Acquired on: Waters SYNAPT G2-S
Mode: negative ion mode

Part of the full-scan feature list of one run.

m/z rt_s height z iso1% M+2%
596.942 44 4.1e3 - - -
135.031 46 2.7e4 - - -
275.032 46 1.8e4 - - -
377.085 46 1.0e4 - - -
199.038 46 9.6e3 - - -
341.108 46 5.3e3 - - -
330.046 47 1.1e5 - - -
167.021 47 9.7e4 1 5 -
128.035 47 5.9e4 1 4 -
267.073 47 3.4e4 - - -
466.122 47 1.5e4 1 20 -
133.015 47 1.2e4 - - -
180.066 47 6.5e3 1 14 -
115.004 47 6.2e3 - - -
339.031 47 4.4e3 - - -
224.056 48 1.4e4 - - -
201.038 49 9.7e4 - - -
236.021 49 1.7e4 - - -
240.049 49 1.2e4 - - -
260.057 49 1.1e4 - - -
230.064 49 9.6e3 - - -
216.050 49 6.2e3 - - -
277.058 49 5.1e3 - - -
89.025 50 4.7e4 - - -
154.062 50 1.4e4 1 8 -
228.085 50 8.3e3 - - -
242.101 50 7.3e3 - - -
200.054 50 4.4e3 - - -
130.062 50 4.2e3 - - -
157.012 51 2.1e4 - - -
130.088 51 7.1e3 - - -
198.075 51 4.2e3 - - -
292.986 52 9.2e3 1 6 -
225.000 52 4.8e3 - - -
116.072 53 5.1e3 - - -
184.059 53 4.7e3 - - -
112.986 54 4.3e4 1 2 1
248.960 54 2.9e4 1 5 2
180.973 54 1.5e4 1 4 -
316.947 54 1.5e4 1 6 -
332.921 54 1.2e4 1 7 9
264.934 54 1.0e4 - - -
400.908 54 7.1e3 - - -
484.869 54 6.1e3 - - -
384.935 54 5.9e3 - - -
468.895 54 5.6e3 1 12 -
416.882 54 5.3e3 - - -
348.895 54 5.0e3 - - -
552.856 54 4.5e3 - - -
568.830 54 4.1e3 - - -
124.008 60 5.9e3 - - -
330.046 64 9.4e4 1 10 -
167.021 64 7.7e4 - - -
346.055 64 5.9e3 - - -
135.032 65 4.8e4 1 6 -
128.035 65 3.5e4 1 6 -
302.051 65 1.4e4 1 15 8
92.026 65 7.1e3 - - -
240.049 65 6.9e3 - - -
286.055 65 6.5e3 - - -
151.027 66 3.9e5 1 5 -
108.021 66 2.1e4 1 4 -
325.041 68 3.1e4 1 12 -
263.040 68 4.9e3 - - -
243.062 72 4.9e3 1 16 -
180.067 74 4.8e4 1 10 1
383.122 74 1.2e4 1 22 -
405.103 74 9.1e3 1 21 -
202.049 74 6.3e3 1 11 -
292.080 74 5.5e3 1 14 -
163.040 74 4.8e3 1 10 -
248.054 74 4.7e3 1 14 -
333.143 75 1.8e4 1 15 2
242.101 77 8.2e3 1 11 -
283.164 86 7.6e4 1 12 2
436.239 86 7.1e3 1 21 4
589.315 86 5.5e3 1 34 -
446.194 86 4.8e3 1 26 15
130.087 87 4.3e4 1 7 1
504.226 87 6.8e3 1 20 4
430.222 87 4.7e3 1 20 -
345.134 87 4.1e3 - - -
198.075 88 1.5e4 1 8 -
267.073 94 7.2e4 1 11 1
420.149 94 1.4e4 1 19 4
335.060 95 4.7e3 1 15 -
174.956 116 4.8e3 - - -
112.986 118 5.5e3 - - -
368.033 137 4.1e3 1 18 -
283.068 138 1.3e4 1 11 3
294.029 152 6.3e3 1 15 3
555.093 154 4.0e3 1 24 -
487.106 156 6.5e3 1 19 6
793.238 156 4.5e3 1 40 13
351.132 157 1.1e5 1 17 2
164.072 157 1.0e5 1 8 1
232.059 157 2.9e4 1 10 2
147.045 157 1.7e4 1 9 -
538.192 157 1.0e4 1 34 5
606.179 157 9.3e3 1 29 -
725.251 157 6.7e3 1 39 11
419.119 157 6.3e3 1 23 6
674.166 157 5.0e3 1 26 7
413.102 157 4.1e3 1 22 6
572.113 164 5.1e3 1 25 -
218.103 184 1.8e4 1 10 1
286.091 184 7.4e3 1 14 -
382.099 186 4.4e3 1 24 -
323.088 200 1.4e4 1 15 -
203.082 219 6.3e4 1 10 -
271.069 219 3.0e4 1 13 1
225.065 219 1.6e4 1 12 -
429.153 219 1.3e4 - - -
293.051 219 5.6e3 1 14 -
281.112 233 2.1e4 1 11 2
259.130 233 1.1e4 1 11 -
349.099 233 7.2e3 1 17 3
128.036 233 5.0e3 1 5 -
241.119 233 4.4e3 1 10 -
220.065 235 8.3e3 1 8 5
415.230 235 6.5e3 1 27 -
252.088 235 4.7e3 1 9 -
258.038 244 4.9e3 1 14 -
315.096 247 5.6e3 1 17 -
188.093 252 1.7e4 1 9 -
256.080 252 4.7e3 - - -
296.082 255 5.1e3 1 17 -
134.047 256 1.1e4 1 7 -
211.018 266 1.0e4 1 11 -
316.947 295 4.2e3 1 9 -
248.960 296 6.1e3 - - -
112.986 302 7.7e3 - - -
743.403 311 1.2e4 1 33 7
287.186 312 1.0e4 1 19 -
186.114 312 4.1e3 1 11 -
211.018 320 7.6e3 1 10 5
202.109 326 5.2e4 1 8 1
270.096 326 1.2e4 1 10 2
174.956 337 8.4e3 - - -
333.007 337 6.1e3 1 21 5
205.044 337 4.3e3 1 14 -
236.093 342 3.4e4 1 13 -
304.080 342 7.5e3 1 18 -
530.278 359 3.4e4 1 26 10
387.201 359 2.4e4 1 19 4
163.034 359 9.8e3 1 11 5
455.188 359 7.6e3 1 22 4
598.264 359 4.4e3 1 41 -
270.078 360 6.4e3 1 11 -
500.267 362 8.9e4 1 23 7
514.288 362 4.6e4 1 17 6
568.255 362 1.4e4 1 25 -
515.300 362 4.8e3 - - -
321.043 365 3.7e4 1 15 7
417.118 365 5.6e3 1 21 -
337.038 366 3.3e4 1 17 5
838.386 366 6.8e3 1 16 -
349.002 367 1.6e4 1 14 5
676.335 367 5.6e3 1 32 13
351.054 370 5.3e3 1 18 7
498.252 372 9.5e3 1 29 -
530.278 373 1.8e5 1 23 7
598.265 373 2.0e4 1 28 9
297.134 374 1.1e4 1 15 -
251.049 374 5.0e3 1 14 4
359.124 374 4.1e3 - - -
241.073 376 5.4e3 - - -
646.325 377 1.0e4 1 34 10
209.080 378 1.3e4 1 10 -
187.098 378 1.1e4 1 9 -
544.293 380 2.3e4 1 27 12
580.255 382 5.0e3 - - -
360.148 383 2.6e4 1 17 -
660.340 384 1.3e4 1 40 -
582.270 385 2.4e5 1 25 7
514.378 385 1.1e5 - - -
650.257 385 2.2e4 1 30 11
530.278 385 1.4e4 1 31 -
718.244 385 1.3e4 1 32 10
786.231 385 6.6e3 1 40 16
572.241 385 6.4e3 1 27 39
1187.526 385 5.0e3 1 66 28
510.252 386 3.9e4 1 25 -
484.273 386 1.4e4 - - -
598.239 386 4.2e3 1 32 9
1119.540 387 1.3e4 1 59 30
514.283 388 1.7e7 1 25 7
1051.553 388 4.5e5 1 54 22
1029.571 388 1.5e5 1 52 22
515.409 388 2.4e4 1 25 -
515.249 388 1.7e4 - - -
515.208 388 9.8e3 - - -
516.377 388 8.8e3 - - -
515.098 388 8.7e3 - - -
514.735 388 8.5e3 - - -
514.989 388 5.3e3 2 104 -
516.442 388 4.3e3 - - -
515.467 389 1.2e4 - - -
515.165 389 9.4e3 3 58 -
515.114 389 6.6e3 - - -
515.438 389 6.3e3 - - -
516.210 389 6.1e3 - - -
514.920 389 5.6e3 - - -
644.240 389 5.5e3 1 29 -
514.885 389 4.2e3 - - -
1049.535 391 6.1e3 1 55 -
512.267 394 7.3e5 1 25 -
580.254 394 5.7e4 1 28 -
648.241 394 8.3e3 1 35 -
530.278 394 7.6e3 1 28 -
716.228 394 6.5e3 1 31 -
1047.521 394 4.3e3 1 63 -
498.288 397 7.0e4 1 26 9
566.275 397 7.2e3 1 32 -
253.051 399 3.1e4 1 14 -
174.956 401 5.6e3 - - -
570.309 402 5.0e3 - - -
112.986 402 4.8e3 - - -
367.212 403 5.3e3 1 20 -
213.113 404 1.6e4 1 13 -
281.101 404 5.6e3 1 13 -
496.272 406 3.7e4 1 27 -
564.259 406 5.4e3 1 32 -
283.061 407 1.1e4 - - -
494.257 407 6.4e3 1 34 -
257.082 407 6.2e3 1 14 -
544.293 408 8.0e4 1 26 8
512.267 408 5.0e4 1 26 -
492.242 408 9.4e3 1 31 -
612.281 408 8.9e3 - - -
580.254 408 5.7e3 1 35 -
498.288 411 3.7e5 1 24 7
566.275 411 2.0e4 1 30 -
1035.558 411 9.1e3 1 64 -
582.270 412 1.7e5 1 25 7
650.257 412 2.2e4 1 32 11
485.220 412 6.8e3 1 27 9
559.293 412 4.6e3 1 28 -
1051.553 413 2.8e5 1 55 22
1029.571 413 5.2e4 1 55 24
496.272 413 2.8e4 1 27 -
484.273 413 1.9e4 1 25 9
1119.540 413 1.5e4 1 56 27
515.197 413 9.7e3 - - -
514.283 414 1.1e7 1 23 7
515.333 414 1.7e4 - - -
515.230 414 1.6e4 - - -
515.385 414 8.9e3 - - -
1187.527 415 5.7e3 1 45 25
718.244 416 1.0e4 1 32 11
786.232 416 4.9e3 1 33 15
423.274 420 1.2e4 1 22 5
510.252 420 1.1e4 1 27 -
369.228 421 2.3e5 1 17 2
437.215 421 6.0e4 1 18 4
485.220 421 1.7e4 1 25 -
505.202 421 9.2e3 1 23 56
573.189 421 5.2e3 1 25 16
203.065 422 1.7e4 1 13 5
162.026 422 1.4e4 1 11 5
499.292 422 9.1e3 - - -
647.342 422 7.7e3 1 40 12
583.311 422 6.4e3 1 35 63
517.316 422 6.1e3 1 32 -
731.383 424 4.6e3 1 42 -
554.314 425 1.3e4 1 28 -
271.061 426 2.5e4 1 15 -
165.979 427 9.4e4 1 7 8
496.272 427 1.1e4 1 33 -
487.236 428 3.3e5 1 22 6
509.217 428 6.4e4 1 23 8
561.309 428 1.6e4 1 25 9
577.205 428 1.1e4 1 26 8
645.191 428 7.6e3 1 20 -
647.341 428 6.5e3 1 38 12
487.305 430 9.7e3 1 29 -
528.298 430 6.8e3 1 32 11
407.279 431 1.6e4 1 28 -
569.331 431 8.9e3 1 34 12
475.266 431 4.5e3 1 37 -
464.301 432 1.7e4 1 24 -
515.268 432 1.0e4 1 32 -
532.289 432 5.8e3 1 35 -
269.045 433 9.9e4 1 14 1
369.228 433 8.7e3 1 24 -
519.332 434 4.2e3 1 29 -
174.956 436 5.2e3 - - -
112.986 436 4.4e3 - - -
517.283 438 1.2e4 1 28 9
498.288 439 1.7e5 1 25 7
566.275 439 2.1e4 1 33 8
215.129 439 6.6e3 - - -
481.206 441 1.0e4 1 27 -
503.188 441 5.0e3 1 25 -
649.357 442 7.6e3 1 43 8
367.210 442 5.8e3 1 16 -
517.316 443 1.5e4 1 30 6
585.302 443 9.3e3 1 34 -
543.298 444 4.1e3 1 43 -
407.279 446 4.6e4 1 24 3
475.266 446 1.3e4 1 24 8
369.228 446 5.9e3 1 23 -
423.274 447 2.3e4 1 24 4
491.262 447 9.4e3 1 30 4
469.280 447 4.6e3 - - -
331.248 448 2.1e4 - - -
242.176 448 6.3e3 - - -
399.236 448 5.7e3 - - -
554.314 448 5.2e3 1 33 -
501.321 448 4.4e3 - - -
531.298 449 2.5e4 1 28 10
661.357 450 7.8e3 1 33 18
659.341 450 5.4e3 - - -
285.126 452 1.8e4 1 16 2
553.336 452 8.5e3 1 29 -
556.329 454 5.6e3 1 41 8
501.321 456 3.7e4 1 27 7
329.233 456 9.4e3 1 23 -
569.308 457 1.9e4 1 34 -
487.305 457 8.9e3 1 27 -
353.233 458 4.2e4 1 19 -
421.220 458 1.2e4 - - -
403.248 458 1.0e4 1 28 -
275.026 459 1.2e4 - - -
568.329 459 1.0e4 - - -
407.279 460 1.4e6 1 22 3
475.266 460 2.3e5 1 21 -
837.546 460 1.9e5 1 46 -
815.564 460 1.2e5 - - -
453.284 460 9.1e4 1 23 4
543.253 460 2.6e4 1 25 6
905.532 460 2.2e4 - - -
464.301 460 1.7e4 1 29 5
465.238 460 1.3e4 1 25 36
611.240 460 1.2e4 1 26 6
973.519 460 7.8e3 1 56 -
405.263 460 7.8e3 - - -
679.227 460 5.3e3 - - -
503.266 460 4.9e3 1 30 -
515.298 460 4.7e3 1 35 -
537.236 460 4.5e3 1 30 -
295.608 460 4.1e3 2 41 -
647.342 461 1.7e4 1 33 -
419.204 464 2.9e4 1 19 -
315.196 464 2.8e4 1 18 -
333.207 464 2.6e4 - - -
351.217 464 1.5e4 1 22 -
271.206 464 1.4e4 1 18 -
269.139 464 5.0e3 - - -
355.188 464 4.8e3 - - -
337.126 464 4.5e3 - - -
781.483 465 6.8e3 1 45 -
471.241 465 5.6e3 - - -
229.144 465 4.2e3 - - -
545.313 467 3.7e4 1 26 9
317.212 467 1.0e4 - - -
421.219 467 6.3e3 - - -
803.559 468 5.2e3 1 70 -
473.251 470 3.7e4 1 24 -
541.238 470 6.8e3 - - -
443.170 470 5.9e3 1 27 -
269.139 470 4.5e3 - - -
405.264 471 9.9e5 1 21 -
835.530 471 1.7e5 1 47 -
813.549 471 4.7e4 - - -
659.341 471 1.5e4 1 40 -
834.520 471 7.2e3 - - -
463.222 471 4.1e3 1 28 -
407.280 472 3.1e6 1 23 3
815.564 472 6.6e5 1 48 11
837.546 472 5.8e5 1 46 -
453.285 472 1.8e5 1 22 4
475.266 472 1.2e5 1 23 4
465.238 472 2.1e4 1 24 34
905.533 472 1.3e4 1 56 13
492.257 472 1.2e4 - - -
283.110 472 7.8e3 1 15 -
674.404 472 7.0e3 1 37 10
1164.835 472 6.1e3 1 72 43
543.253 474 1.8e4 1 27 -
611.240 474 8.6e3 - - -
312.124 474 4.6e3 1 13 -
471.310 475 7.5e3 1 28 -
501.320 478 1.7e4 - - -
569.308 478 4.3e3 - - -
405.264 480 3.2e5 1 22 -
473.251 480 8.2e4 1 24 -
296.616 480 5.3e4 2 31 -
451.269 480 1.9e4 1 25 -
541.237 480 1.4e4 1 27 -
833.514 480 8.7e3 1 50 -
609.225 480 7.6e3 1 30 -
616.221 481 6.1e3 1 33 15
941.507 482 6.7e4 1 45 12
1009.494 482 1.1e4 1 51 19
453.285 483 5.9e3 1 29 -
515.299 485 2.1e4 1 27 -
293.179 485 8.5e3 1 14 -
463.305 485 7.0e3 - - -
501.320 486 2.1e4 1 29 -
